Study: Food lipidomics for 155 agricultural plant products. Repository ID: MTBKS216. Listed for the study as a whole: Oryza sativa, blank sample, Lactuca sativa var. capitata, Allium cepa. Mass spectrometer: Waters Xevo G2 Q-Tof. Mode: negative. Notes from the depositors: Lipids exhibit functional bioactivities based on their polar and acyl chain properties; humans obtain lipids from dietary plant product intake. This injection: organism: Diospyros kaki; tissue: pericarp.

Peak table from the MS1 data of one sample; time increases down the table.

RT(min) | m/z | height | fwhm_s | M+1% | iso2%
1.63 | 341.055 | 2.3e2 | 2 | - | -
1.63 | 144.924 | 1.2e2 | 2 | - | -
1.64 | 160.845 | 1.8e2 | 1 | - | -
1.64 | 167.876 | 2.6e2 | 2 | - | -
1.64 | 667.061 | 1.4e2 | 4 | - | -
1.65 | 255.824 | 4.8e2 | 4 | - | -
1.65 | 141.865 | 2.1e2 | 2 | - | -
1.65 | 199.805 | 2.6e2 | 1 | - | -
1.65 | 142.886 | 1.4e2 | 4 | - | -
1.65 | 221.842 | 4.4e2 | 3 | - | -
1.66 | 134.035 | 2.9e2 | 3 | - | -
1.66 | 666.074 | 1.2e2 | 2 | - | -
1.67 | 210.948 | 1.6e2 | 2 | - | -
1.67 | 225.799 | 1.6e2 | 3 | - | -
1.67 | 243.898 | 1.4e2 | 1 | - | -
1.67 | 121.041 | 3.7e2 | 8 | - | -
1.67 | 633.385 | 2.7e2 | 8 | - | -
1.67 | 633.210 | 2.3e2 | 4 | - | -
1.69 | 106.041 | 3.3e2 | 2 | - | -
1.69 | 197.808 | 2.5e2 | 2 | - | -
1.69 | 636.189 | 2.5e2 | 9 | - | -
1.69 | 324.714 | 1.4e2 | 7 | - | -
1.69 | 616.278 | 1.3e2 | 4 | - | -
1.69 | 637.201 | 1.3e2 | 3 | - | -
1.71 | 1068.572 | 3.7e2 | 4 | - | -
1.71 | 607.336 | 2.7e2 | 4 | - | -
1.71 | 567.322 | 2.6e2 | 3 | - | -
1.71 | 299.199 | 1.6e2 | 5 | - | -
1.72 | 518.356 | 4.9e2 | 6 | - | -
1.72 | 1043.630 | 4.6e2 | 4 | - | -
1.72 | 590.239 | 2.3e2 | 3 | - | -
1.72 | 1474.985 | 1.8e2 | 4 | - | -
1.72 | 676.313 | 1.6e2 | 4 | - | -
1.72 | 1072.556 | 1.2e2 | 6 | - | -
1.73 | 1027.647 | 1.3e2 | 4 | - | -
1.73 | 476.273 | 1.2e2 | 3 | - | -
1.73 | 169.882 | 1.1e2 | 5 | - | -
1.74 | 556.319 | 5.0e2 | 4 | - | -
1.74 | 1033.594 | 3.6e2 | 5 | 83 | 89
1.74 | 1063.591 | 2.1e2 | 3 | - | -
1.75 | 1044.636 | 3.7e2 | 4 | - | -
1.75 | 571.277 | 3.1e2 | 4 | - | -
1.75 | 1069.570 | 2.6e2 | 6 | - | -
1.75 | 583.377 | 2.4e2 | 4 | - | -
1.75 | 1071.580 | 1.4e2 | 6 | - | -
1.75 | 1469.991 | 4.2e2 | 3 | 123 | -
1.75 | 1085.633 | 2.2e2 | 4 | - | -
1.76 | 597.225 | 5.0e2 | 7 | - | -
1.76 | 1472.996 | 3.2e2 | 3 | - | -
1.76 | 1026.626 | 2.3e2 | 2 | - | -
1.76 | 1061.624 | 1.6e2 | 6 | - | -
1.77 | 635.202 | 2.8e2 | 4 | - | -
1.77 | 144.880 | 2.3e2 | 4 | - | -
1.78 | 101.929 | 4.5e2 | 3 | - | -
1.79 | 634.180 | 4.1e2 | 5 | - | -
1.79 | 570.267 | 1.8e2 | 4 | - | -
1.80 | 633.202 | 2.1e2 | 4 | - | -
1.82 | 339.202 | 5.1e2 | 5 | - | -
1.82 | 597.318 | 5.0e2 | 4 | - | -
1.82 | 136.050 | 3.0e2 | 4 | - | -
1.82 | 107.028 | 1.8e2 | 7 | - | -
1.83 | 257.819 | 2.9e2 | 5 | - | -
1.83 | 617.383 | 1.4e2 | 5 | - | -
1.84 | 299.868 | 1.6e2 | 3 | - | -
1.85 | 162.841 | 2.8e2 | 7 | - | -
1.85 | 99.925 | 2.0e2 | 3 | - | -
1.85 | 142.882 | 1.3e2 | 6 | - | -
1.85 | 255.825 | 4.0e2 | 2 | - | -
1.85 | 303.937 | 2.4e2 | 2 | - | -
1.86 | 210.951 | 2.4e2 | 1 | - | -
1.86 | 195.811 | 5.1e2 | 6 | - | -
1.86 | 261.889 | 4.2e2 | 2 | - | -
1.86 | 134.893 | 1.7e2 | 3 | - | -
1.87 | 148.051 | 2.9e2 | 3 | - | -
1.87 | 169.877 | 1.2e2 | 2 | - | -
1.87 | 137.006 | 1.9e2 | 2 | - | -
1.88 | 109.041 | 5.1e2 | 5 | - | -
1.88 | 199.808 | 2.9e2 | 2 | - | -
1.88 | 144.927 | 1.7e2 | 4 | - | -
1.89 | 118.924 | 4.2e2 | 2 | - | -
1.89 | 320.719 | 3.9e2 | 2 | - | -
1.89 | 160.841 | 3.8e2 | 1 | - | -
1.89 | 144.883 | 2.6e2 | 3 | - | -
1.89 | 261.897 | 2.5e2 | 4 | - | -
1.91 | 632.199 | 4.1e2 | 4 | - | -
1.91 | 636.195 | 1.8e2 | 4 | - | -
1.92 | 452.274 | 4.2e2 | 4 | - | -
1.92 | 141.024 | 1.8e2 | 5 | - | -
1.92 | 596.207 | 1.1e2 | 3 | - | -
1.93 | 617.276 | 4.2e2 | 2 | - | -
1.95 | 600.290 | 1.7e2 | 4 | - | -
1.95 | 694.197 | 1.2e2 | 2 | - | -
1.95 | 159.975 | 3.5e2 | 4 | - | -
1.95 | 692.200 | 2.5e2 | 2 | - | -
1.95 | 160.837 | 1.5e2 | 3 | - | -
1.97 | 144.920 | 2.0e2 | 3 | - | -
1.98 | 469.334 | 2.7e2 | 3 | - | -
1.98 | 134.035 | 1.1e2 | 3 | - | -
1.98 | 144.884 | 2.2e2 | 2 | - | -
1.98 | 182.840 | 1.8e2 | 3 | - | -
1.98 | 116.931 | 1.7e2 | 5 | - | -
1.98 | 261.891 | 1.6e2 | 1 | - | -
1.99 | 195.812 | 5.2e2 | 4 | - | -
1.99 | 134.863 | 3.6e2 | 1 | - | -
1.99 | 109.039 | 2.4e2 | 5 | - | -
2.00 | 121.043 | 1.6e2 | 3 | - | -
2.00 | 142.884 | 1.1e2 | 1 | - | -
2.01 | 261.894 | 3.8e2 | 1 | - | -
2.01 | 620.403 | 1.8e2 | 2 | - | -
2.01 | 148.052 | 1.7e2 | 3 | - | -
2.02 | 160.843 | 1.8e2 | 7 | - | -
2.02 | 225.797 | 3.1e2 | 2 | - | -
2.02 | 137.009 | 1.8e2 | 1 | - | -
2.02 | 119.026 | 1.4e2 | 2 | - | -
2.02 | 161.912 | 1.1e2 | 2 | - | -
2.03 | 478.306 | 4.7e2 | 3 | - | -
2.03 | 170.040 | 1.2e2 | 3 | - | -
2.03 | 123.056 | 2.0e2 | 5 | - | -
2.03 | 318.724 | 1.0e2 | 4 | - | -
2.03 | 322.716 | 4.0e2 | 3 | - | -
2.03 | 197.809 | 3.8e2 | 4 | - | -
2.03 | 144.881 | 2.6e2 | 3 | - | -
2.03 | 200.858 | 1.8e2 | 3 | - | -
2.04 | 320.723 | 2.7e2 | 6 | - | -
2.04 | 633.372 | 1.0e2 | 3 | - | -
2.05 | 781.222 | 2.6e2 | 3 | - | -
2.06 | 142.041 | 1.4e2 | 3 | - | -
2.07 | 782.223 | 2.5e2 | 3 | - | -
2.07 | 137.012 | 1.0e2 | 6 | - | -
2.07 | 783.238 | 1.3e2 | 6 | - | -
2.08 | 781.231 | 3.5e2 | 4 | - | -
2.08 | 685.379 | 2.6e2 | 5 | - | -
2.08 | 182.839 | 2.0e2 | 3 | - | -
2.08 | 764.329 | 1.7e2 | 4 | - | -
2.08 | 715.359 | 1.4e2 | 4 | - | -
2.08 | 255.830 | 1.3e2 | 4 | - | -
2.09 | 681.392 | 4.4e2 | 4 | - | -
2.09 | 762.312 | 1.6e2 | 3 | - | -
2.10 | 926.585 | 2.7e2 | 4 | 43 | -
2.11 | 779.250 | 3.2e2 | 5 | - | -
2.11 | 805.257 | 3.0e2 | 4 | - | -
2.11 | 320.714 | 1.8e2 | 5 | - | -
2.11 | 133.014 | 1.0e2 | 6 | - | -
2.13 | 121.043 | 1.6e2 | 8 | - | -
2.13 | 149.034 | 1.3e2 | 4 | - | -
2.14 | 782.222 | 2.6e2 | 4 | - | -
2.14 | 148.053 | 2.3e2 | 6 | - | -
2.15 | 617.520 | 3.4e2 | 4 | - | -
2.15 | 136.049 | 1.6e2 | 4 | - | -
2.16 | 680.385 | 3.2e2 | 3 | - | -
2.16 | 137.034 | 2.7e2 | 7 | - | -
2.18 | 107.024 | 2.6e2 | 6 | - | -
2.19 | 116.925 | 1.2e2 | 8 | - | -
2.20 | 144.881 | 2.8e2 | 6 | - | -
2.22 | 142.882 | 1.4e2 | 11 | - | -
2.23 | 322.712 | 4.3e2 | 2 | - | -
2.23 | 134.037 | 1.6e2 | 4 | - | -
2.23 | 663.342 | 1.0e2 | 2 | - | -
2.24 | 195.812 | 4.3e2 | 6 | - | -
2.24 | 628.368 | 2.6e2 | 5 | - | -
2.24 | 724.351 | 1.4e2 | 2 | - | -
2.25 | 221.846 | 5.1e2 | 4 | - | -
2.25 | 146.966 | 2.8e2 | 3 | - | -
2.25 | 200.855 | 1.7e2 | 3 | - | -
2.26 | 574.245 | 1.9e2 | 3 | - | -
2.26 | 1020.738 | 1.3e2 | 3 | - | -
2.27 | 584.285 | 2.8e2 | 3 | - | -
2.27 | 255.824 | 1.9e2 | 3 | - | -
2.27 | 168.991 | 1.1e2 | 4 | - | -
2.28 | 160.843 | 2.4e2 | 6 | - | -
2.29 | 676.207 | 4.7e2 | 4 | - | -
2.29 | 542.377 | 1.5e2 | 3 | - | -
2.29 | 134.892 | 1.9e2 | 6 | - | -
2.29 | 116.930 | 1.2e2 | 3 | - | -
2.30 | 556.277 | 3.8e2 | 2 | - | -
2.30 | 101.934 | 1.0e2 | 4 | - | -
2.31 | 320.712 | 4.7e2 | 4 | - | -
2.31 | 144.883 | 1.5e2 | 12 | - | -
2.31 | 608.247 | 1.3e2 | 4 | - | -
2.32 | 513.321 | 4.1e2 | 7 | - | -
2.32 | 322.717 | 2.2e2 | 5 | - | -
2.33 | 592.418 | 4.5e2 | 5 | - | -
2.33 | 1013.638 | 3.5e2 | 3 | - | -
2.33 | 1054.631 | 3.0e2 | 7 | - | -
2.33 | 1032.639 | 2.7e2 | 8 | - | -
2.33 | 581.228 | 2.3e2 | 7 | - | -
2.33 | 142.886 | 1.8e2 | 6 | - | -
2.33 | 552.339 | 1.6e2 | 10 | - | -
2.34 | 600.236 | 4.9e2 | 6 | - | -
2.34 | 593.422 | 3.7e2 | 6 | - | -
2.34 | 1428.018 | 3.3e2 | 6 | - | -
2.34 | 591.263 | 2.0e2 | 9 | - | -
2.37 | 642.292 | 3.9e2 | 7 | - | -
2.37 | 592.406 | 3.7e2 | 5 | - | -
2.37 | 600.285 | 2.9e2 | 7 | - | -
2.39 | 1036.577 | 4.8e2 | 8 | - | -
2.39 | 1052.639 | 4.6e2 | 4 | 74 | -
2.39 | 1040.594 | 3.1e2 | 7 | - | -
2.42 | 574.257 | 4.8e2 | 7 | - | -
2.42 | 552.382 | 2.2e2 | 6 | - | -
